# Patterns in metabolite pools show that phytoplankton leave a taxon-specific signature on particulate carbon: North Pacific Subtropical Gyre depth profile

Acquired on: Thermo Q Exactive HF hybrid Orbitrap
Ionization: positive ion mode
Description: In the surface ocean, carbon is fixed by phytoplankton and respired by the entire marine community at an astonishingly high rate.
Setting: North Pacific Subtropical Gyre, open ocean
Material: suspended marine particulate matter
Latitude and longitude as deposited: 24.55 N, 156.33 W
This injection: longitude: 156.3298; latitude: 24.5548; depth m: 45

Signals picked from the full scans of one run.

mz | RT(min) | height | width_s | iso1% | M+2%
249.134 | 2.97 | 1.1e6 | 4 | 11 | -
294.192 | 2.97 | 9.4e5 | 4 | 14 | -
185.115 | 3.01 | 1.1e6 | 5 | 8 | -
98.072 | 3.10 | 1.3e6 | 185 | - | -
147.077 | 3.10 | 7.8e5 | 124 | - | -
131.082 | 3.14 | 3.4e6 | 157 | - | -
142.098 | 3.14 | 7.5e5 | 165 | 7 | -
114.067 | 3.14 | 6.5e5 | 175 | - | -
103.087 | 3.15 | 1.1e6 | 168 | - | -
119.082 | 3.15 | 9.7e5 | 164 | - | -
117.066 | 3.15 | 8.2e5 | 169 | - | -
99.056 | 3.33 | 1.1e6 | 190 | - | -
163.039 | 3.41 | 7.1e5 | 7 | - | -
127.039 | 3.41 | 5.6e6 | 1 | - | -
111.045 | 3.41 | 2.3e6 | 1 | - | -
195.123 | 3.41 | 9.9e5 | 1 | - | -
129.055 | 3.41 | 9.6e5 | 1 | - | -
115.039 | 3.41 | 7.3e5 | 1 | - | -
99.045 | 3.41 | 6.6e5 | 1 | - | -
101.072 | 3.47 | 2.9e6 | 200 | - | -
126.103 | 3.47 | 2.3e6 | 179 | - | -
111.092 | 3.47 | 1.7e6 | 171 | 6 | -
124.087 | 3.47 | 1.5e6 | 181 | 7 | -
140.082 | 3.47 | 9.7e5 | 180 | - | -
128.119 | 3.47 | 9.6e5 | 170 | - | -
127.039 | 3.57 | 2.0e6 | 1 | - | -
111.045 | 3.57 | 1.5e6 | 1 | - | -
127.039 | 3.65 | 1.5e6 | 2 | 5 | -
136.062 | 3.65 | 9.2e5 | 2 | - | -
136.062 | 3.69 | 8.2e5 | 5 | - | -
151.035 | 3.73 | 2.6e6 | 7 | 11 | -
95.050 | 3.73 | 1.6e6 | 2 | - | -
375.163 | 3.74 | 6.9e5 | 3 | 15 | -
127.039 | 3.75 | 1.8e6 | 1 | - | -
95.050 | 3.75 | 1.8e6 | 2 | - | -
217.107 | 3.75 | 7.3e5 | 3 | 10 | -
94.046 | 3.77 | 2.4e6 | 8 | - | -
164.067 | 3.77 | 1.5e6 | 17 | - | -
110.021 | 3.91 | 9.3e6 | 9 | - | -
98.513 | 3.91 | 1.5e6 | 3 | - | -
111.021 | 3.91 | 1.1e6 | 2 | - | -
169.978 | 3.91 | 6.5e5 | 267 | - | -
154.990 | 3.93 | 1.1e7 | 4 | 4 | -
182.985 | 3.93 | 3.0e6 | 9 | 5 | -
113.964 | 3.93 | 2.6e6 | 4 | 2 | 5
172.957 | 3.93 | 1.2e6 | 4 | - | -
127.039 | 3.98 | 6.8e5 | 1 | - | -
320.171 | 4.01 | 7.2e5 | 3 | 13 | -
212.119 | 4.04 | 1.8e6 | 4 | 13 | -
127.039 | 4.04 | 1.9e6 | 1 | - | -
111.021 | 4.05 | 7.6e5 | 4 | - | -
127.039 | 4.13 | 1.4e6 | 1 | - | -
95.050 | 4.15 | 1.9e6 | 46 | - | -
199.988 | 4.17 | 9.1e5 | 62 | 5 | -
127.039 | 4.19 | 7.3e5 | 1 | - | -
383.154 | 4.24 | 2.8e6 | 3 | 11 | 3
460.276 | 4.25 | 1.4e6 | 2 | 22 | 3
465.232 | 4.25 | 7.2e5 | 2 | 21 | -
127.039 | 4.28 | 7.7e5 | 1 | - | -
199.988 | 4.43 | 8.8e5 | 7 | 5 | -
127.039 | 4.46 | 2.0e6 | 1 | - | -
136.062 | 4.46 | 1.1e6 | 2 | 4 | -
199.988 | 4.51 | 9.2e5 | 8 | - | -
127.039 | 4.51 | 7.5e5 | 1 | - | -
343.137 | 4.59 | 5.7e6 | 3 | 15 | 1
338.181 | 4.59 | 5.2e6 | 3 | 16 | 1
366.213 | 4.59 | 1.8e6 | 3 | 17 | 1
321.155 | 4.59 | 1.4e6 | 3 | 13 | -
111.040 | 4.59 | 8.8e5 | 6 | - | -
199.988 | 4.62 | 9.1e5 | 1 | - | -
199.988 | 4.65 | 8.7e5 | 4 | - | -
199.988 | 4.71 | 8.4e5 | 2 | - | -
199.988 | 4.81 | 8.8e5 | 11 | - | -
127.039 | 4.87 | 1.9e6 | 1 | - | -
127.039 | 4.90 | 2.8e6 | 1 | 6 | -
111.045 | 4.90 | 7.3e5 | 1 | - | -
136.062 | 4.92 | 1.4e6 | 2 | 5 | -
181.102 | 4.93 | 3.3e6 | 5 | 10 | -
134.091 | 4.93 | 6.6e5 | 5 | - | -
199.988 | 4.96 | 7.9e5 | 3 | 6 | -
135.097 | 4.97 | 1.4e6 | 6 | 8 | -
127.039 | 5.00 | 6.8e5 | 1 | - | -
532.298 | 5.01 | 7.2e5 | 3 | 26 | 5
127.039 | 5.03 | 1.3e6 | 1 | - | -
136.062 | 5.03 | 1.2e6 | 3 | - | -
199.988 | 5.21 | 8.9e5 | 16 | - | -
199.988 | 5.28 | 8.4e5 | 4 | - | -
111.044 | 5.37 | 3.5e6 | 1 | - | -
127.039 | 5.37 | 3.0e6 | 1 | - | -
199.988 | 5.42 | 8.6e5 | 36 | - | -
127.039 | 5.52 | 1.0e6 | 1 | - | -
127.039 | 5.62 | 8.9e5 | 1 | - | -
127.039 | 5.76 | 1.3e6 | 1 | - | -
95.050 | 5.76 | 8.5e5 | 4 | - | -
127.039 | 5.90 | 4.2e6 | 1 | - | -
111.045 | 5.90 | 2.0e6 | 1 | - | -
136.062 | 5.90 | 1.5e6 | 1 | 4 | -
95.050 | 5.90 | 6.8e5 | 8 | - | -
123.041 | 5.95 | 1.5e6 | 26 | 4 | 13
164.067 | 5.95 | 1.2e6 | 26 | 5 | 13
199.988 | 5.95 | 7.8e5 | 4 | - | -
151.035 | 5.95 | 7.1e5 | 6 | 12 | 12
191.070 | 5.95 | 1.4e6 | 4 | 11 | -
127.039 | 6.17 | 1.4e6 | 1 | - | -
95.050 | 6.17 | 7.5e5 | 16 | - | -
200.147 | 6.17 | 7.1e5 | 56 | 10 | -
136.062 | 6.19 | 1.1e6 | 3 | 4 | -
118.065 | 6.23 | 3.2e6 | 904 | 9 | -
167.994 | 6.28 | 7.9e5 | 4 | 7 | 8
586.308 | 6.53 | 1.6e6 | 3 | 27 | 6
591.263 | 6.53 | 8.2e5 | 3 | 27 | 6
127.039 | 6.59 | 8.9e5 | 3 | - | -
199.988 | 6.83 | 8.6e5 | 64 | - | -
127.039 | 7.05 | 1.1e6 | 2 | - | -
127.039 | 7.15 | 1.3e6 | 1 | - | -
102.034 | 7.16 | 7.5e6 | 481 | - | -
199.988 | 7.18 | 6.5e5 | 53 | - | -
127.039 | 7.29 | 1.0e6 | 1 | - | -
127.039 | 7.39 | 2.3e6 | 1 | - | -
111.044 | 7.39 | 9.4e5 | 1 | - | -
149.024 | 7.40 | 7.7e5 | 4 | 8 | -
127.039 | 7.50 | 1.4e6 | 1 | - | -
136.062 | 7.50 | 9.1e5 | 2 | - | -
136.062 | 7.67 | 1.0e6 | 2 | 5 | -
188.062 | 7.74 | 2.7e6 | 4 | 17 | -
196.048 | 7.75 | 1.1e6 | 4 | 14 | -
208.575 | 7.75 | 8.4e5 | 4 | 18 | -
139.018 | 7.86 | 4.3e6 | 430 | - | -
244.191 | 7.93 | 1.8e6 | 3 | 11 | -
226.180 | 7.94 | 1.4e6 | 3 | 13 | -
127.039 | 7.95 | 8.7e5 | 1 | - | -
149.023 | 8.01 | 2.3e6 | 4 | 8 | 1
223.097 | 8.01 | 1.0e6 | 4 | 13 | -
177.055 | 8.02 | 1.1e6 | 4 | 10 | -
127.039 | 8.04 | 7.2e5 | 1 | - | -
127.039 | 8.13 | 1.5e6 | 1 | - | -
136.062 | 8.14 | 1.3e6 | 1 | 4 | -
208.040 | 8.14 | 9.8e5 | 341 | - | -
182.136 | 8.37 | 1.0e6 | 22 | - | -
136.062 | 8.37 | 6.5e5 | 3 | - | -
228.196 | 8.43 | 1.1e6 | 7 | 13 | -
172.170 | 8.52 | 5.7e6 | 3 | 10 | -
311.186 | 8.60 | 1.0e6 | 3 | 17 | -
94.046 | 8.77 | 8.3e6 | 2 | - | -
151.035 | 8.77 | 2.3e6 | 2 | 11 | 13
123.041 | 8.77 | 1.8e6 | 2 | 11 | 13
164.067 | 8.77 | 1.6e6 | 2 | 5 | 13
95.044 | 8.77 | 1.5e6 | 2 | - | -
114.559 | 8.77 | 9.0e5 | 2 | - | -
314.185 | 8.95 | 1.1e6 | 3 | 24 | 3
291.123 | 9.02 | 8.8e5 | 3 | 16 | -
274.274 | 9.03 | 8.9e5 | 4 | 17 | 1
136.062 | 9.18 | 1.9e6 | 1 | 5 | -
127.039 | 9.18 | 1.8e6 | 1 | - | -
295.191 | 9.21 | 8.3e5 | 3 | 18 | -
199.988 | 9.40 | 7.1e5 | 56 | 5 | -
122.547 | 9.46 | 5.3e6 | 436 | - | -
419.243 | 9.53 | 9.5e5 | 3 | 29 | 4
180.045 | 9.54 | 1.0e6 | 357 | - | -
199.988 | 9.65 | 7.7e5 | 8 | 5 | -
433.259 | 10.04 | 1.0e6 | 3 | 26 | 4
136.062 | 10.19 | 1.1e6 | 1 | 5 | -
127.039 | 10.19 | 7.5e5 | 1 | - | -
325.238 | 10.20 | 1.5e6 | 3 | 20 | 2
433.259 | 10.25 | 1.8e6 | 3 | 26 | 3
242.284 | 10.45 | 1.8e6 | 22 | 17 | 1
321.243 | 10.48 | 6.6e5 | 3 | 19 | -
235.169 | 10.49 | 7.1e5 | 3 | 16 | -
279.159 | 10.71 | 1.0e6 | 5 | 17 | -
149.023 | 10.71 | 6.5e5 | 6 | 7 | -
313.144 | 10.93 | 1.6e6 | 3 | 20 | 1
242.284 | 11.12 | 1.1e7 | 4 | 17 | 1
196.017 | 11.13 | 1.1e6 | 405 | - | -
270.279 | 11.70 | 3.9e6 | 3 | 18 | 1
213.983 | 12.04 | 6.5e5 | 393 | - | -
338.342 | 13.09 | 1.1e6 | 3 | 24 | 2
537.536 | 14.43 | 6.6e5 | 5 | 37 | 6
92.037 | 17.98 | 9.6e5 | 1 | - | -
111.092 | 18.00 | 1.1e6 | 1 | - | -
112.087 | 18.00 | 9.1e5 | 1 | - | -
126.103 | 18.00 | 6.7e5 | 1 | - | -
